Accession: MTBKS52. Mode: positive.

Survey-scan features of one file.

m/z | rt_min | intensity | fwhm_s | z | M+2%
158.966 | 0.23 | 8.0e1 | 37 | - | -
182.967 | 0.70 | 3.3e2 | 4 | - | -
111.013 | 0.70 | 2.3e2 | 4 | - | -
640.891 | 0.70 | 1.9e2 | 4 | - | -
639.893 | 0.70 | 1.4e2 | 3 | - | -
638.892 | 0.70 | 1.4e2 | 3 | - | -
151.039 | 0.70 | 1.2e2 | 4 | - | -
184.967 | 0.70 | 1.1e2 | 4 | - | -
183.969 | 0.70 | 1.1e2 | 4 | - | -
268.954 | 0.70 | 9.5e1 | 3 | - | -
299.906 | 0.70 | 9.3e1 | 3 | - | -
202.977 | 0.70 | 7.6e1 | 4 | - | -
669.846 | 0.70 | 7.6e1 | 3 | - | -
410.929 | 0.70 | 6.7e1 | 3 | - | -
524.913 | 0.70 | 6.5e1 | 3 | - | -
110.003 | 0.71 | 7.5e2 | 3 | - | -
223.993 | 0.71 | 3.8e2 | 4 | - | -
112.009 | 0.71 | 2.5e2 | 5 | - | -
140.965 | 0.71 | 2.0e2 | 5 | - | -
213.922 | 0.71 | 1.6e2 | 4 | - | -
225.993 | 0.71 | 1.5e2 | 4 | 1 | -
224.997 | 0.71 | 1.3e2 | 4 | - | -
128.023 | 0.71 | 1.2e2 | 5 | - | -
671.845 | 0.71 | 8.9e1 | 4 | - | -
201.980 | 0.71 | 6.7e1 | 3 | - | -
255.948 | 0.71 | 5.9e1 | 4 | - | -
643.878 | 0.71 | 5.8e1 | 3 | - | -
270.953 | 0.71 | 5.4e1 | 2 | - | -
296.948 | 0.71 | 5.1e1 | 3 | - | -
114.990 | 0.72 | 1.2e2 | 4 | - | -
214.922 | 0.72 | 6.1e1 | 4 | - | -
112.972 | 0.73 | 7.7e1 | 4 | - | -
694.689 | 0.77 | 1.5e2 | 2 | - | -
1032.532 | 0.77 | 1.1e2 | 2 | - | -
510.790 | 0.77 | 9.8e1 | 3 | - | -
426.829 | 0.77 | 6.6e1 | 3 | - | -
526.763 | 0.78 | 4.5e2 | 3 | - | -
442.802 | 0.78 | 2.8e2 | 3 | - | -
528.763 | 0.78 | 1.9e2 | 5 | - | -
610.726 | 0.78 | 1.4e2 | 3 | - | -
778.653 | 0.78 | 1.3e2 | 4 | - | -
190.918 | 0.78 | 1.3e2 | 3 | - | -
712.661 | 0.78 | 1.3e2 | 3 | - | -
862.614 | 0.78 | 1.2e2 | 3 | - | -
946.574 | 0.78 | 1.1e2 | 3 | 1 | 91
964.551 | 0.78 | 1.1e2 | 3 | - | -
780.650 | 0.78 | 1.0e2 | 2 | - | -
612.727 | 0.78 | 8.4e1 | 3 | - | -
696.687 | 0.78 | 8.1e1 | 4 | - | -
276.880 | 0.78 | 8.1e1 | 3 | - | -
956.546 | 0.78 | 6.2e1 | 4 | - | -
1115.497 | 0.78 | 5.6e1 | 4 | - | -
1454.340 | 0.78 | 5.4e1 | 2 | - | -
1117.491 | 0.78 | 5.0e1 | 2 | - | -
290.849 | 0.79 | 2.9e3 | 4 | - | -
542.736 | 0.79 | 1.1e3 | 3 | - | -
292.851 | 0.79 | 9.6e2 | 3 | 1 | 12
458.773 | 0.79 | 8.8e2 | 4 | - | -
544.734 | 0.79 | 6.3e2 | 4 | - | -
460.773 | 0.79 | 4.4e2 | 4 | - | -
274.879 | 0.79 | 3.3e2 | 3 | - | -
124.928 | 0.79 | 2.1e2 | 3 | - | -
626.702 | 0.79 | 2.0e2 | 3 | - | -
710.663 | 0.79 | 1.7e2 | 2 | - | -
718.619 | 0.79 | 1.5e2 | 3 | - | -
546.736 | 0.79 | 1.5e2 | 3 | - | -
444.800 | 0.79 | 1.3e2 | 3 | - | -
291.858 | 0.79 | 1.2e2 | 3 | - | -
628.698 | 0.79 | 1.1e2 | 3 | - | -
1036.504 | 0.79 | 1.1e2 | 2 | - | -
880.578 | 0.79 | 9.9e1 | 3 | - | -
1046.493 | 0.79 | 9.7e1 | 2 | - | -
870.572 | 0.79 | 9.5e1 | 2 | - | -
864.606 | 0.79 | 9.2e1 | 3 | - | -
462.777 | 0.79 | 8.7e1 | 3 | - | -
868.572 | 0.79 | 8.5e1 | 3 | - | -
1124.465 | 0.79 | 8.1e1 | 3 | - | -
1034.518 | 0.79 | 6.5e1 | 3 | - | -
1208.429 | 0.79 | 6.3e1 | 2 | - | -
1222.399 | 0.79 | 6.0e1 | 2 | - | -
1452.337 | 0.79 | 5.8e1 | 2 | - | -
1126.451 | 0.79 | 5.2e1 | 3 | - | -
206.885 | 0.79 | 1.7e3 | 3 | - | -
122.925 | 0.79 | 9.8e2 | 3 | - | -
208.889 | 0.79 | 5.2e2 | 3 | - | -
796.626 | 0.79 | 1.3e2 | 3 | - | -
464.739 | 0.79 | 1.2e2 | 3 | - | -
720.621 | 0.79 | 5.0e1 | 3 | - | -
808.562 | 0.80 | 4.9e1 | 2 | - | -
212.853 | 0.81 | 3.9e2 | 2 | - | -
175.126 | 0.81 | 6.0e1 | 2 | - | -
185.039 | 0.82 | 3.2e2 | 2 | - | -
222.034 | 0.82 | 2.1e2 | 3 | - | -
484.711 | 0.82 | 1.4e2 | 2 | - | -
620.648 | 0.82 | 9.5e1 | 2 | - | -
184.078 | 0.83 | 1.4e2 | 2 | - | -
134.050 | 0.83 | 6.8e1 | 2 | - | -
105.113 | 0.83 | 6.3e1 | 3 | - | -
147.080 | 0.84 | 1.6e2 | 5 | - | -
258.115 | 0.85 | 1.5e2 | 4 | - | -
